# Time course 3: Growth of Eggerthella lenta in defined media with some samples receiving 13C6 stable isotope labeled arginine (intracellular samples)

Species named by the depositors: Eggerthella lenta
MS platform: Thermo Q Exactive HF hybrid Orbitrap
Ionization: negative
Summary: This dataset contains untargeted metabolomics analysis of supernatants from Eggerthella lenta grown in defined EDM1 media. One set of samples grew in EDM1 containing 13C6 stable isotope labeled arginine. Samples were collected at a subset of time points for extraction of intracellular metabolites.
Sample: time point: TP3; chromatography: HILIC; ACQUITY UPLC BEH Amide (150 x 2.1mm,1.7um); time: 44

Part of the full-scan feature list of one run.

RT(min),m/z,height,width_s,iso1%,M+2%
7.89,98.9393,1.2e5,10,-,-
7.89,144.9167,2.1e4,18,-,-
7.92,100.9386,1.4e4,12,-,-
7.93,136.8917,1.5e5,21,-,-
7.93,200.8589,3.5e4,20,-,-
7.95,188.9333,3.0e4,26,-,-
7.95,244.8489,1.3e4,13,-,-
7.96,115.8983,9.2e4,14,-,-
7.96,212.9109,2.6e4,19,-,-
7.96,146.9687,2.3e4,13,-,-
7.96,164.8976,1.6e4,24,-,-
7.96,237.0917,1.4e4,3,-,-
7.96,115.9124,1.2e4,12,-,-
7.97,118.9268,6.0e4,63,-,-
7.97,119.9075,4.0e4,26,-,-
7.97,207.9187,3.9e4,17,-,-
7.97,256.8464,3.1e4,23,-,-
7.97,239.9032,3.0e4,26,-,-
7.97,336.8591,1.6e4,23,-,-
7.97,136.9098,1.5e4,24,-,-
7.97,174.8872,1.4e4,35,-,-
7.97,218.8535,1.2e4,18,-,-
7.98,98.9392,1.4e5,6,-,-
7.98,216.8538,4.5e4,28,-,-
7.98,260.9162,2.6e4,25,-,-
7.98,178.9033,2.1e4,26,-,-
7.98,121.9046,1.4e4,14,-,-
7.99,163.8974,1.2e5,26,-,-
7.99,177.9032,1.1e5,27,-,-
7.99,192.9288,8.0e4,27,-,-
7.99,229.9011,6.1e4,20,-,-
7.99,312.8364,5.4e4,22,-,-
7.99,165.8944,4.7e4,26,-,-
7.99,144.8926,3.9e4,11,-,-
7.99,207.9312,3.1e4,29,-,-
7.99,90.9336,2.7e4,23,-,-
7.99,224.9086,2.5e4,25,-,-
7.99,144.9300,2.2e4,16,-,-
7.99,386.8417,2.1e4,23,-,-
7.99,68.0142,2.0e4,37,-,-
7.99,275.9062,1.8e4,21,-,-
7.99,196.9030,1.7e4,46,-,-
7.99,262.9120,1.4e4,25,-,-
7.99,197.8900,1.4e4,21,-,-
8.00,111.0200,1.3e5,36,-,-
8.00,335.8913,5.5e4,24,-,-
8.00,100.9529,4.1e4,5,-,-
8.00,100.9157,3.6e4,5,-,-
8.00,285.9087,3.6e4,26,-,-
8.00,225.8975,2.4e4,10,-,-
8.00,183.9343,1.8e4,20,-,-
8.00,229.8744,1.7e4,25,-,-
8.00,170.8709,1.4e4,12,-,-
8.00,215.8687,1.4e4,23,-,-
8.00,128.0618,1.4e4,53,-,-
8.00,128.0097,1.3e4,17,-,-
8.00,128.0376,1.2e4,10,-,-
8.00,173.9682,1.2e4,43,-,-
8.02,189.9212,1.4e4,26,-,-
8.02,198.0497,1.3e4,3,-,-
8.03,115.9425,5.4e4,9,-,-
8.03,233.9707,3.3e4,3,-,-
8.03,192.9002,2.5e4,23,-,-
8.03,137.8918,1.9e4,18,-,-
8.03,206.9059,1.5e4,17,-,-
8.03,237.8713,1.3e4,25,-,-
8.05,117.9191,1.3e5,11,-,-
8.05,128.9596,2.6e4,38,-,-
8.05,185.9113,1.4e4,18,-,-
8.05,317.8306,1.3e4,11,-,-
8.06,160.9355,7.2e4,24,-,-
8.06,215.8768,6.5e4,18,11,-
8.06,192.9114,2.1e4,39,-,-
8.06,209.9191,1.9e4,21,-,-
8.06,155.8657,1.9e4,9,-,-
8.06,313.8369,1.4e4,21,-,-
8.06,182.8967,1.3e4,25,-,-
8.06,89.0052,1.3e4,27,-,-
8.06,116.0582,1.2e4,77,-,-
8.08,213.8799,1.5e5,18,-,-
8.08,223.9087,1.1e5,28,-,-
8.08,118.9242,8.0e4,51,-,-
8.08,161.9137,5.3e4,16,-,-
8.08,180.8997,4.6e4,24,-,-
8.08,199.8511,3.3e4,22,-,-
8.08,132.9002,2.6e4,21,-,-
8.08,243.8995,2.6e4,7,-,-
8.08,265.8511,2.6e4,15,-,-
8.08,275.8799,2.3e4,19,-,-
8.08,118.9327,2.2e4,20,-,-
8.08,148.9187,2.0e4,25,-,-
8.08,144.9432,1.8e4,26,-,-
8.08,267.8482,1.7e4,11,-,-
8.08,264.8821,1.6e4,7,-,-
8.08,128.0097,1.5e4,23,-,-
8.08,338.8594,1.3e4,23,-,-
8.08,217.9011,1.1e4,12,-,-
8.09,201.9062,6.9e4,48,-,-
8.09,135.8948,5.0e4,20,-,-
8.09,100.9361,4.3e4,4,-,-
